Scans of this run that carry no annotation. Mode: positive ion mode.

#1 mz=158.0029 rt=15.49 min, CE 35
117.0419 100
107.0423 31

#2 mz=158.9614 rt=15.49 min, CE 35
97.0840 100
117.0279 63
107.0348 20
114.9915 19
118.0299 9
129.0353 7
101.0835 3

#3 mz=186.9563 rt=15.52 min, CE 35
145.9496 100
115.0407 30
124.9867 22
142.9825 20
97.0498 17
129.0585 10
163.9682 9
141.0482 2

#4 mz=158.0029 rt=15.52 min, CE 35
117.0067 100
107.0603 31

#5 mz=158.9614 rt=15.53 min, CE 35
97.0565 100
117.0467 59
107.0775 18
115.1031 16
118.1342 8
128.9826 7
101.0560 3

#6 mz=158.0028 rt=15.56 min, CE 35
117.0560 100
107.0658 31

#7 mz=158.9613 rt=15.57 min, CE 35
97.0778 100
117.0385 35
115.0549 17
107.1115 10
118.0380 7
129.0253 7
100.9997 3

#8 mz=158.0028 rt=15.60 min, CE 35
117.0347 100
107.0370 29

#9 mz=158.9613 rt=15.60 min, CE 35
97.0350 100
117.0521 62
107.0588 19
115.0096 17
118.0065 8
128.9707 6
101.0038 3

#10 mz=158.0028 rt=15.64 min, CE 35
117.0467 100
107.0358 29

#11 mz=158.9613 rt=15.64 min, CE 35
97.0413 100
117.0483 40
115.1043 16
107.0643 12
118.0329 9
128.9819 7
101.0776 2

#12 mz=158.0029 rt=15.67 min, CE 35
117.0386 100
107.0862 30

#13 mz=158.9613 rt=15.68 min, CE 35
97.0486 100
117.0322 54
115.0329 17
107.0668 15
118.0108 8
128.9950 7
101.0250 3

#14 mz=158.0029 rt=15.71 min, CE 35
116.9970 100
107.0527 28

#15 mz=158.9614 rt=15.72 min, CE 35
97.0527 100
117.0339 45
114.9695 19
107.1176 13
118.0488 9
128.9664 8
101.0572 3

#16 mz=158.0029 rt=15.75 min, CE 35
117.0273 100
107.0476 29

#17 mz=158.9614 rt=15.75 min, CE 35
97.0392 100
117.0694 46
115.0110 18
107.0281 14
118.0843 9
128.9893 7
100.9501 3

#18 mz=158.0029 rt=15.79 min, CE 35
117.0599 100
107.0827 29

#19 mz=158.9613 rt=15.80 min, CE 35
97.0394 100
116.9986 46
115.0965 18
107.1115 13
118.1071 9
129.0705 8
101.1364 3

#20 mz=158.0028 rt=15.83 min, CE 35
117.0323 100
107.0555 30
114.0977 2

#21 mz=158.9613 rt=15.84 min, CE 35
97.0669 100
117.0275 45
115.0344 17
107.0121 13
118.0435 9
129.0122 8
101.0622 3

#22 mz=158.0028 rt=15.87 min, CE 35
117.0084 100
107.0644 29
114.0960 2

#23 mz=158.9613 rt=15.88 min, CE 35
97.0555 100
117.0203 50
115.0560 18
107.0712 14
118.1083 9
129.0513 7
101.0662 3

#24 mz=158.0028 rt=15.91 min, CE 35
117.0706 100
107.0403 30

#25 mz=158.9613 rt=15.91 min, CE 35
97.0774 100
117.0808 57
115.0054 17
107.0419 15
129.0749 8
117.9791 8
100.9865 3

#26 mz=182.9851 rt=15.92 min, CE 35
142.0073 100
139.0355 4

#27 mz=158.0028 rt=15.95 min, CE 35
117.0524 100
107.0649 30

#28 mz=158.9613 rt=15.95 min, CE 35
97.0226 100
117.0327 52
115.0251 17
107.0631 16
118.1137 9
128.9328 8
100.9704 3

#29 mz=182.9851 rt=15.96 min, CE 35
142.0163 100
139.0580 3

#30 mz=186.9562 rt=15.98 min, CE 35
145.9553 100
115.0030 30
125.0153 26
142.8966 24
97.0243 17
163.9014 10
129.0157 10

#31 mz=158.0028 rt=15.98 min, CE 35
117.0569 100
107.0851 32

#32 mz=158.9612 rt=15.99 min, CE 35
97.0725 100
117.0754 50
115.0058 18
107.0559 14
117.9994 8
128.9766 7
100.9366 3

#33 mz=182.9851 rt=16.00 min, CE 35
141.9877 100
139.0658 4

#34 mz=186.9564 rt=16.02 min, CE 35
145.9941 100
115.0316 30
124.9801 24
142.9350 22
97.0193 17
129.0113 9
163.9042 9

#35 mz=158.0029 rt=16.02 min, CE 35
117.0294 100
107.0506 28

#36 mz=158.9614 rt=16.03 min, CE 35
97.0487 100
116.9991 59
107.0865 17
115.0551 17
118.0598 8
129.0156 7
101.0071 3

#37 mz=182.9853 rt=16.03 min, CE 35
142.0300 100
139.1339 3

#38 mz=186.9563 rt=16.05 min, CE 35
145.9923 100
115.0021 30
125.0270 25
143.1059 21
97.0675 17
163.9565 10
128.9874 9

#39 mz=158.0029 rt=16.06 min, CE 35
117.0264 100
107.0533 30

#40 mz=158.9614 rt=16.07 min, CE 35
97.0597 100
117.0457 49
115.0247 17
107.0668 13
118.0358 9
129.0052 7
101.0220 3

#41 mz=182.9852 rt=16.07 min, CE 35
142.0023 100
139.0479 4

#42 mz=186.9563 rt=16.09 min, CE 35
145.9605 100
114.9926 29
125.0135 25
143.0012 22
97.0833 17
128.9919 9
163.9607 9
136.0425 2

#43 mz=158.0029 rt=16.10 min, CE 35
117.0358 100
107.0342 30

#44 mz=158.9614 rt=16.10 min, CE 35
97.0703 100
117.0524 57
114.9590 18
107.0660 17
117.9984 8
128.9625 7
101.0767 3

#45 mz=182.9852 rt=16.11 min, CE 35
142.0372 100
139.0907 4

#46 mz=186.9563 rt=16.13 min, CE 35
145.9422 100
115.0040 32
125.0261 24
142.9395 23
97.0502 18
129.0504 9
163.8632 9

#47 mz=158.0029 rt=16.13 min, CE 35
117.0395 100
107.0953 29

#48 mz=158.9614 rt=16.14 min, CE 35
97.0819 100
117.0433 42
115.0238 19
107.0540 12
118.1086 8
128.9993 7
101.0194 3

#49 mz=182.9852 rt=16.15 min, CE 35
142.0210 100
139.0565 4

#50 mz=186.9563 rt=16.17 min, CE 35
145.9514 100
115.0210 31
124.9996 24
142.9946 23
97.0728 17
164.0161 9
129.0912 9

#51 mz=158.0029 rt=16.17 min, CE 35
117.0329 100
107.0619 29

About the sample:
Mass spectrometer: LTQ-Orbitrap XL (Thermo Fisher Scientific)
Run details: blank injection
Project: Physcomitrella patens metabolite analysis using stable isotopes
